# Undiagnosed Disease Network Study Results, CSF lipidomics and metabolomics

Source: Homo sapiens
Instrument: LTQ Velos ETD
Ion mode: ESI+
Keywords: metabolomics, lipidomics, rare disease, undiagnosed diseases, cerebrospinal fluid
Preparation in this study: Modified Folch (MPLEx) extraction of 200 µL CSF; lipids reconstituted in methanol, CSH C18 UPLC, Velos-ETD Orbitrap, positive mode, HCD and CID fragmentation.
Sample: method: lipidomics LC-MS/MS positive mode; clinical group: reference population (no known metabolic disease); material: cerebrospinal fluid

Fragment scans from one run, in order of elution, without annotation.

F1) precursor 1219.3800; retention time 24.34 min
511.1741 357
928.8576 322
1031.6338 355
1101.7179 438
1159.0111 698
1160.0715 874
1160.9443 469
1161.8877 999
1177.1831 388
1201.0508 630

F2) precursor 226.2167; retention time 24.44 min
72.0425 77
100.1314 999
127.1492 76
140.1873 81
141.1349 426
166.0785 760
167.1671 686
184.1285 71
208.2065 325
209.2023 124

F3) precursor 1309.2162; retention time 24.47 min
1100.9780 75
1115.0896 62
1188.3103 122
1189.0364 427
1276.4760 246
1277.1229 999
1292.0802 97
1293.0441 465

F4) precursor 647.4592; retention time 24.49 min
147.1175 9
189.1646 9
347.1787 44
385.2308 15
403.2411 12
441.2935 128
442.2970 25
591.3991 33
592.4021 10
647.4612 999

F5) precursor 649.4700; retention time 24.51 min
347.1788 58
348.1820 61
386.2344 25
404.2450 21
441.2938 100
442.2972 231
443.3001 63
592.4026 72
593.4060 29
649.4676 999

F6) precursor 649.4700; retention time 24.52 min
348.8200 48
386.7995 117
441.7483 676
442.7438 999
592.0223 154
592.7384 402

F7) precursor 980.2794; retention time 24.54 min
149.0452 634
221.0849 900
225.0435 502
281.0519 999
285.0104 271
299.0624 620
341.0186 945
355.0707 837
359.0295 612
415.0378 443

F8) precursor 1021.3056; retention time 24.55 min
310.3441 362
510.1187 276
833.5658 251
839.8585 523
937.3557 439
959.7388 250
963.7389 999
986.7167 795
1004.6651 482
1005.7794 388

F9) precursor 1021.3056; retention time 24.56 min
310.2770 999
613.5852 408
912.8454 230
935.5172 284
936.5894 287
961.0306 697
962.9173 299
981.6166 212
985.3581 260
1002.2734 324

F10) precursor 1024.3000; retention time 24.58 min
939.2019 494
939.9062 224
947.4943 226
964.2460 999
964.8772 714
965.9143 712
968.7183 348
988.2061 874
994.1216 288
1006.0006 975

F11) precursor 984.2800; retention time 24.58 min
149.0453 841
221.0848 999
225.0437 505
281.0518 743
282.0524 447
283.0493 519
299.0623 502
343.0164 584
355.0703 449
357.0685 506

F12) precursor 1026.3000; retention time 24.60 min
840.7327 483
965.5110 320
966.8605 999
967.6720 528
970.7339 483
977.4213 839
985.1858 299
990.4850 716
1008.1474 854
1008.9800 782

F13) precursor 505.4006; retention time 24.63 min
281.0702 191
283.1609 391
417.0312 222
420.8253 200
445.0756 350
447.3428 210
487.4232 537
488.4356 495
496.8083 999
497.5501 208

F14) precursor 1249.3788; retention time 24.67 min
163.0609 46
207.0687 57
223.0640 120
237.0800 999
238.0805 184
239.0771 123

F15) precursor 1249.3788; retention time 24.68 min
149.0458 41
207.0693 54
223.0643 122
237.0798 999
238.0802 190
311.1010 52

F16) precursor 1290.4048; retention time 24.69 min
636.7998 457
1129.3118 595
1196.9706 351
1203.3573 736
1238.8523 366
1240.9039 361
1242.0634 641
1265.1051 566
1273.9073 999
1281.9980 655

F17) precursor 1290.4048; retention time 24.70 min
578.5217 999
844.7773 579
985.3550 767
1124.9994 683
1205.1495 538
1206.2246 638
1230.8199 611
1244.4047 560
1272.0341 961
1282.5530 778

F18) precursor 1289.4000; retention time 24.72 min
711.5117 679
945.5242 536
1125.1105 727
1139.8525 999
1151.2222 581
1156.6628 622
1157.5643 536
1228.7814 559
1245.3845 764
1271.8187 661

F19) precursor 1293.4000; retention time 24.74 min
665.6311 357
1058.8234 354
1082.1353 860
1085.9457 533
1142.8462 400
1152.0934 607
1164.6532 999
1242.0374 654
1246.0127 589
1260.5782 903

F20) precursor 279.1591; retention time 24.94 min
149.0237 999

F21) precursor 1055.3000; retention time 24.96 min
281.0391 421
282.0464 176
341.0008 149
355.0446 999
356.0287 600
429.0858 451
430.0749 303
503.0333 354
504.0908 331
1038.2662 189

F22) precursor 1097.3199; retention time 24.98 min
471.2321 400
966.4492 495
1012.6840 338
1037.4906 999
1039.0587 387
1039.7808 460
1075.9783 739
1077.9894 341
1079.8807 432
1080.9110 489

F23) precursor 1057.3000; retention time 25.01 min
281.0712 442
355.0581 999
356.0536 759
357.0935 588
429.0778 353
430.1029 379
503.0717 260
504.1555 324
505.0891 390
1040.2957 311

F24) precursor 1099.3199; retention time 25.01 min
673.2003 234
731.4738 999
759.4697 115
916.8839 187
1039.1292 158
1039.9238 487
1040.8356 705
1075.8992 200
1076.9023 107
1080.9768 218

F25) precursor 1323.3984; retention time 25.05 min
149.0451 44
163.0608 46
207.0690 73
223.0642 110
237.0799 999
238.0805 220

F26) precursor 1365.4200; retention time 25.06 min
611.5411 203
806.5350 149
865.4703 153
1017.6327 155
1050.8855 160
1167.8607 232
1302.7377 155
1327.0917 185
1347.7806 999
1356.1434 253

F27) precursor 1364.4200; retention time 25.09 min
696.6749 417
1032.7889 658
1071.9463 489
1123.4642 556
1214.6587 462
1279.4042 684
1290.0486 539
1304.4785 733
1314.4192 417
1315.2432 999

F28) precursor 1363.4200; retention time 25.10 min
1027.0573 564
1053.0333 545
1149.9465 408
1303.1829 487
1304.6851 999
1305.7615 464
1323.2120 929
1327.6830 652
1344.8541 643
1345.9321 740

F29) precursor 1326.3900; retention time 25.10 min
161.0247 66
207.0705 73
225.0412 81
237.0798 999
238.0806 304
239.0762 302
368.8761 67
657.9445 68
694.2231 70
965.6995 81

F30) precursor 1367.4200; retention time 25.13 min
372.0870 549
392.1492 595
679.4335 791
906.5038 966
1095.7400 999
1270.9319 518
1309.3016 821
1331.1996 388
1349.4575 551
1356.2054 767

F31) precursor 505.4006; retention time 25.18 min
253.0207 168
420.1006 99
421.1016 114
445.2603 101
446.1999 97
447.3369 261
469.2948 80
487.3351 330
488.2924 350
497.0343 999

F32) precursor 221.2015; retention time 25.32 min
136.1494 94
161.0527 233
162.0453 414
163.1397 206
173.1743 115
175.1862 216
179.0641 236
193.2125 268
203.1789 999
204.1768 359

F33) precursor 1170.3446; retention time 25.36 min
379.3936 294
919.7006 438
1042.4951 298
1086.7460 999
1113.7826 304
1114.6355 270
1127.0398 380
1140.7015 376
1153.0302 503
1153.8717 265

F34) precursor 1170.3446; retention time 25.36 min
432.4541 327
519.3342 999
529.3503 320
973.7039 333
1020.5540 298
1109.9097 359
1151.9333 320
1152.7572 670
1153.7119 570
1161.7246 351

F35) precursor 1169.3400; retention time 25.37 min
519.3254 999
1019.2972 318
1084.3535 400
1109.4321 355
1113.9227 362
1135.4229 365
1147.1105 445
1150.6760 325
1151.8317 674
1159.9331 361

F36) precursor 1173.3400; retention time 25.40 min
888.9492 326
1052.0663 200
1088.9742 369
1114.2101 879
1115.2975 529
1134.8846 903
1146.8197 383
1156.1453 999
1163.6470 730
1164.9131 374

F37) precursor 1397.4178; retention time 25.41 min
163.0608 49
207.0697 55
223.0636 204
237.0799 999
238.0814 177
239.0766 74
450.3061 42
614.3625 42
642.6331 44
1331.1056 41

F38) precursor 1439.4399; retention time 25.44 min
718.5118 896
821.5887 299
1050.2666 327
1177.6842 411
1305.8732 463
1354.8748 301
1371.3126 323
1395.6152 310
1402.4928 514
1431.7554 999

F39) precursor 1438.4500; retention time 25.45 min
915.9629 411
948.8015 496
1299.0262 479
1325.9315 359
1331.3179 492
1353.6174 999
1372.2703 622
1373.3119 449
1400.8597 421
1407.8177 507

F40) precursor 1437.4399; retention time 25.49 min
1296.0155 459
1322.1442 346
1352.1385 730
1376.9171 455
1379.5764 600
1393.8068 477
1401.4509 371
1419.0186 512
1419.9205 999
1420.5465 414

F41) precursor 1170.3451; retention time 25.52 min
647.5868 136
837.6804 204
1055.2600 162
1058.7377 139
1113.9548 214
1114.8640 709
1115.8970 525
1134.8279 262
1147.0975 157
1153.6210 999

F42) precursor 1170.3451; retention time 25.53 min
1059.0714 178
1085.0957 182
1085.7908 300
1109.1654 186
1113.8307 999
1114.7671 507
1115.3987 235
1150.2823 218
1151.8837 517
1152.8511 386

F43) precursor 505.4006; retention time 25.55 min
253.0979 157
281.0518 80
445.2603 118
446.0916 97
447.2881 234
487.3725 405
488.3716 264
496.8292 393
497.4511 237
505.4044 999

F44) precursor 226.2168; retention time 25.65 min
86.1087 814
100.1300 999
123.1352 177
141.1003 523
150.1820 120
166.1082 788
167.1620 677
168.1455 248
208.1834 214
209.2234 138

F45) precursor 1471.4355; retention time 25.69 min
163.0592 51
223.0644 141
237.0800 999
238.0810 125
239.0770 69
551.8870 56
659.1075 51
700.2353 51
1327.0621 53
1444.5909 57

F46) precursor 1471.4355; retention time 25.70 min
207.0692 80
221.0856 41
223.0646 147
225.0448 49
237.0798 999
238.0802 142

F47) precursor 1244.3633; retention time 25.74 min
946.8747 182
969.0189 290
1010.2164 168
1066.9373 147
1077.1409 146
1187.0765 146
1200.3567 98
1207.1095 130
1207.9401 194
1227.1265 999

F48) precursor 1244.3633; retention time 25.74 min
845.5994 257
1111.8539 705
1159.1188 483
1161.8875 340
1186.7838 452
1204.5486 399
1207.9423 394
1209.9357 300
1226.1147 999
1226.7786 563

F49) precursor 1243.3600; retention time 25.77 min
319.2724 67
546.3373 113
864.4738 128
1041.3606 98
1155.3569 110
1156.1216 82
1186.5150 147
1213.0649 188
1225.0834 626
1225.9871 999

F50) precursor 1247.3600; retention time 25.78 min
609.2390 702
843.7781 507
915.4950 509
1141.3115 439
1186.8436 600
1197.0725 525
1202.7087 999
1209.2791 727
1229.6392 486
1240.1144 583

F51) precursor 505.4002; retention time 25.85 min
253.0789 132
280.9963 85
371.1140 68
417.1999 130
445.1123 237
446.2569 84
447.1736 269
487.4072 373
488.2880 495
497.0143 999

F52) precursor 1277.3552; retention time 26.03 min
149.0451 704
221.0848 999
225.0434 633
281.0519 934
282.0516 280
285.0107 408
299.0623 631
341.0186 622
355.0707 617
359.0298 453

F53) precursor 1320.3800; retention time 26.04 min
587.4477 254
893.5231 239
1035.9502 307
1151.8296 461
1235.3984 639
1244.3971 285
1260.2649 999
1284.9752 460
1285.8090 338
1302.2328 235

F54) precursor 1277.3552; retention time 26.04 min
149.0452 769
221.0849 999
225.0435 804
239.0957 334
281.0517 827
285.0106 398
299.0626 606
341.0187 639
355.0706 679
359.0290 487

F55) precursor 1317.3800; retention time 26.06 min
523.5236 292
1011.0051 273
1105.7318 242
1151.3573 294
1259.6958 490
1270.1029 702
1281.5625 209
1299.2915 737
1300.1744 999
1308.5656 517

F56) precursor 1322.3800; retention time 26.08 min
512.0883 300
806.3503 294
1061.8544 335
1067.2043 413
1117.5930 373
1201.4773 390
1266.1222 317
1289.2760 287
1303.9972 724
1304.9684 999

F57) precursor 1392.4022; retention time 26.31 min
1048.7701 464
1243.0747 268
1260.2812 299
1315.9576 211
1328.0520 479
1333.8008 399
1345.8929 463
1359.1652 245
1375.2197 999
1376.2209 802

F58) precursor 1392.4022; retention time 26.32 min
631.0204 347
818.2288 300
1093.8904 281
1162.7283 274
1265.2411 267
1315.0598 190
1319.5548 209
1374.4176 999
1375.2081 879
1383.6396 252

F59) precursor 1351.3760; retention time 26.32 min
149.0452 732
221.0848 899
225.0432 736
239.0955 292
281.0519 999
285.0103 441
299.0623 526
341.0185 708
355.0711 680
359.0295 503

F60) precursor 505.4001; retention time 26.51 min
253.0110 235
268.9893 85
420.0585 82
421.0133 99
445.1950 247
447.2762 194
461.3143 111
487.4590 370
488.2944 278
497.0279 999
